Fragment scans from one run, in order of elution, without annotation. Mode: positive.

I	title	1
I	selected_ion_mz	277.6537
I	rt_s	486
m/z=89.0591, I=100; m/z=62.9285, I=90; m/z=71.0851, I=50; m/z=81.0696, I=49; m/z=69.0698, I=45; m/z=60.0440, I=42; m/z=67.0538, I=42; m/z=70.0650, I=38
m/z=95.0848, I=36; m/z=64.9266, I=34; m/z=87.0433, I=31; m/z=71.0482, I=30; m/z=77.0384, I=30; m/z=73.0279, I=29; m/z=109.1003, I=29; m/z=133.0859, I=28
m/z=91.0539, I=27; m/z=83.0848, I=25; m/z=85.0999, I=24; m/z=93.0690, I=23; m/z=79.0538, I=20; m/z=97.1006, I=18; m/z=121.0999, I=18; m/z=107.0845, I=18
m/z=184.0716, I=16; m/z=60.0802, I=15; m/z=65.0379, I=14; m/z=264.2675, I=13

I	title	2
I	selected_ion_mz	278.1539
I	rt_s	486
m/z=89.0592, I=100; m/z=62.9286, I=81; m/z=71.0851, I=50; m/z=69.0694, I=41; m/z=67.0535, I=38; m/z=95.0849, I=37; m/z=60.0440, I=37; m/z=81.0693, I=35
m/z=64.9266, I=31; m/z=70.0647, I=29; m/z=77.0381, I=27; m/z=91.0535, I=26; m/z=107.0844, I=23; m/z=83.0848, I=21; m/z=71.0489, I=20; m/z=85.1002, I=20
m/z=73.0284, I=19; m/z=79.0534, I=19; m/z=109.1003, I=18; m/z=133.0856, I=18; m/z=87.0436, I=17; m/z=88.0747, I=17; m/z=184.0720, I=16; m/z=97.1003, I=16
m/z=93.0693, I=16; m/z=264.2668, I=14; m/z=60.0805, I=13; m/z=97.0652, I=13

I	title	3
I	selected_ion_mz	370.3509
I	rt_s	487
m/z=89.0592, I=100; m/z=62.9286, I=79; m/z=81.0693, I=50; m/z=69.0695, I=48; m/z=67.0537, I=46; m/z=71.0850, I=46; m/z=95.0849, I=41; m/z=60.0439, I=41
m/z=283.2619, I=36; m/z=64.9266, I=35; m/z=83.0850, I=34; m/z=91.0537, I=32; m/z=77.0386, I=30; m/z=109.1004, I=28; m/z=73.0277, I=28; m/z=71.0491, I=26
m/z=79.0538, I=25; m/z=133.0871, I=25; m/z=87.0435, I=23; m/z=85.1008, I=22; m/z=70.0652, I=21; m/z=88.0753, I=18; m/z=107.0847, I=16; m/z=184.0721, I=16
m/z=123.0803, I=14; m/z=93.0693, I=14; m/z=264.2670, I=14; m/z=121.1001, I=14

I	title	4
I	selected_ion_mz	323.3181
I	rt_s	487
m/z=89.0591, I=100; m/z=62.9285, I=80; m/z=69.0694, I=50; m/z=71.0847, I=42; m/z=81.0693, I=41; m/z=67.0538, I=40; m/z=95.0848, I=40; m/z=60.0440, I=39
m/z=64.9271, I=38; m/z=83.0846, I=32; m/z=283.2616, I=30; m/z=109.1003, I=29; m/z=87.0433, I=27; m/z=70.0649, I=26; m/z=91.0538, I=24; m/z=93.0694, I=23
m/z=79.0534, I=23; m/z=184.0724, I=22; m/z=133.0845, I=22; m/z=77.0381, I=22; m/z=73.0278, I=21; m/z=71.0488, I=19; m/z=85.1014, I=18; m/z=123.0794, I=18
m/z=105.0693, I=18; m/z=97.1009, I=17; m/z=264.2682, I=15; m/z=88.0752, I=14

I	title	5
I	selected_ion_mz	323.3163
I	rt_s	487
m/z=89.0593, I=100; m/z=62.9281, I=85; m/z=71.0852, I=50; m/z=81.0689, I=47; m/z=67.0537, I=46; m/z=69.0697, I=44; m/z=95.0853, I=40; m/z=64.9268, I=37
m/z=83.0849, I=35; m/z=60.0439, I=32; m/z=77.0383, I=32; m/z=109.0998, I=28; m/z=283.2628, I=28; m/z=70.0652, I=25; m/z=87.0435, I=25; m/z=93.0690, I=24
m/z=71.0486, I=23; m/z=73.0277, I=23; m/z=91.0535, I=22; m/z=85.1004, I=22; m/z=79.0537, I=21; m/z=133.0856, I=21; m/z=121.0999, I=20; m/z=97.1004, I=18
m/z=105.0704, I=16; m/z=107.0847, I=16; m/z=264.2668, I=16; m/z=311.2924, I=16

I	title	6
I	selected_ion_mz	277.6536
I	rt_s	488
m/z=89.0593, I=100; m/z=62.9285, I=89; m/z=95.0846, I=45; m/z=69.0694, I=45; m/z=81.0692, I=42; m/z=71.0849, I=42; m/z=67.0536, I=40; m/z=64.9263, I=31
m/z=109.1005, I=30; m/z=83.0848, I=29; m/z=91.0529, I=28; m/z=77.0381, I=27; m/z=71.0484, I=26; m/z=87.0433, I=26; m/z=70.0651, I=25; m/z=79.0538, I=24
m/z=60.0446, I=22; m/z=93.0694, I=22; m/z=97.0647, I=22; m/z=133.0850, I=20; m/z=73.0278, I=18; m/z=85.1004, I=17; m/z=107.0842, I=16; m/z=264.2674, I=15
m/z=184.0723, I=15; m/z=121.0999, I=15; m/z=73.0646, I=14; m/z=88.0747, I=14

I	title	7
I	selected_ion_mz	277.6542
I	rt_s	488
m/z=89.0593, I=100; m/z=62.9284, I=87; m/z=95.0851, I=52; m/z=67.0535, I=49; m/z=71.0854, I=48; m/z=69.0692, I=42; m/z=81.0690, I=41; m/z=70.0653, I=39
m/z=64.9270, I=38; m/z=83.0847, I=36; m/z=79.0536, I=32; m/z=87.0434, I=32; m/z=71.0487, I=31; m/z=77.0383, I=28; m/z=73.0280, I=26; m/z=109.1004, I=26
m/z=93.0691, I=25; m/z=107.0848, I=24; m/z=97.1011, I=24; m/z=91.0536, I=23; m/z=60.0448, I=21; m/z=85.1001, I=20; m/z=133.0860, I=20; m/z=184.0716, I=18
m/z=264.2673, I=18; m/z=88.0748, I=17; m/z=105.0691, I=16; m/z=65.0378, I=15

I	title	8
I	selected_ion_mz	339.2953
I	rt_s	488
m/z=89.0507, I=100; m/z=62.9221, I=86; m/z=64.9204, I=47; m/z=69.0627, I=47; m/z=67.0472, I=45; m/z=71.0780, I=42; m/z=81.0612, I=41; m/z=95.0753, I=37
m/z=91.0450, I=34; m/z=87.0345, I=31; m/z=83.0768, I=31; m/z=79.0460, I=31; m/z=77.0304, I=30; m/z=71.0417, I=28; m/z=70.0577, I=26; m/z=283.2336, I=25
m/z=109.0893, I=25; m/z=93.0601, I=25; m/z=73.0210, I=24; m/z=60.0383, I=24; m/z=133.0744, I=21; m/z=88.0665, I=20; m/z=85.0923, I=19; m/z=264.2409, I=18
m/z=107.0735, I=17; m/z=105.0591, I=16; m/z=121.0877, I=16; m/z=184.0536, I=16

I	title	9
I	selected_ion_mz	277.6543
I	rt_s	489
m/z=89.0593, I=100; m/z=62.9286, I=89; m/z=69.0695, I=51; m/z=71.0854, I=49; m/z=95.0850, I=49; m/z=67.0539, I=49; m/z=64.9266, I=41; m/z=81.0694, I=38
m/z=83.0851, I=35; m/z=91.0535, I=32; m/z=71.0486, I=31; m/z=77.0380, I=30; m/z=70.0646, I=30; m/z=60.0443, I=28; m/z=87.0432, I=27; m/z=73.0276, I=26
m/z=93.0692, I=26; m/z=79.0542, I=25; m/z=109.1002, I=24; m/z=85.0997, I=23; m/z=133.0862, I=23; m/z=97.1003, I=22; m/z=107.0842, I=22; m/z=264.2676, I=20
m/z=105.0685, I=17; m/z=88.0751, I=16; m/z=121.1005, I=15; m/z=184.0721, I=15

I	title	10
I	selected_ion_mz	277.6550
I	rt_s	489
m/z=89.0592, I=100; m/z=62.9286, I=75; m/z=69.0692, I=44; m/z=71.0855, I=40; m/z=64.9269, I=39; m/z=81.0693, I=38; m/z=67.0536, I=38; m/z=95.0849, I=34
m/z=83.0848, I=28; m/z=91.0540, I=26; m/z=109.1000, I=26; m/z=79.0536, I=25; m/z=77.0381, I=25; m/z=70.0646, I=24; m/z=133.0862, I=23; m/z=73.0278, I=22
m/z=71.0486, I=21; m/z=88.0751, I=19; m/z=93.0688, I=18; m/z=87.0433, I=18; m/z=85.1006, I=18; m/z=121.0997, I=16; m/z=107.0837, I=16; m/z=60.0450, I=15
m/z=97.1001, I=14; m/z=97.0652, I=13; m/z=184.0715, I=12; m/z=119.0851, I=12

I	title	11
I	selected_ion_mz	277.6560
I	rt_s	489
m/z=89.0594, I=100; m/z=62.9286, I=95; m/z=95.0850, I=53; m/z=71.0850, I=52; m/z=81.0693, I=45; m/z=69.0695, I=44; m/z=64.9266, I=39; m/z=67.0536, I=39
m/z=77.0381, I=31; m/z=70.0652, I=30; m/z=91.0533, I=30; m/z=83.0843, I=30; m/z=71.0487, I=29; m/z=109.1003, I=28; m/z=60.0448, I=26; m/z=87.0436, I=25
m/z=133.0847, I=25; m/z=93.0691, I=25; m/z=79.0542, I=24; m/z=73.0275, I=23; m/z=107.0848, I=20; m/z=97.1004, I=19; m/z=123.1156, I=17; m/z=105.0689, I=17
m/z=264.2665, I=17; m/z=85.1002, I=17; m/z=88.0754, I=16; m/z=121.1000, I=15

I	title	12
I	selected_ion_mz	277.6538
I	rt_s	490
m/z=89.0593, I=100; m/z=62.9285, I=96; m/z=67.0537, I=54; m/z=69.0693, I=49; m/z=71.0851, I=48; m/z=81.0696, I=48; m/z=64.9267, I=46; m/z=95.0847, I=43
m/z=109.1001, I=33; m/z=83.0847, I=31; m/z=70.0646, I=31; m/z=77.0383, I=29; m/z=87.0433, I=27; m/z=91.0533, I=27; m/z=71.0487, I=27; m/z=79.0536, I=25
m/z=60.0444, I=23; m/z=73.0275, I=22; m/z=107.0836, I=21; m/z=97.1003, I=21; m/z=88.0752, I=21; m/z=93.0687, I=20; m/z=121.0998, I=19; m/z=85.1005, I=19
m/z=133.0844, I=19; m/z=264.2664, I=19; m/z=105.0687, I=18; m/z=119.0841, I=15

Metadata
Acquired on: 6540 Q-TOF LC/MS
Preparation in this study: Purified toxin standards analysed by reverse-phase LC-MS/MS on an Agilent 6540 Q-TOF.
This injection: material: azaspiracid AZA-8; run type: standard
Data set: MetaboLights MTBLS599 - GNPS Marine toxins spectral database for dereplication purpose
Tags: GNPS Metabolomics MetaboLights
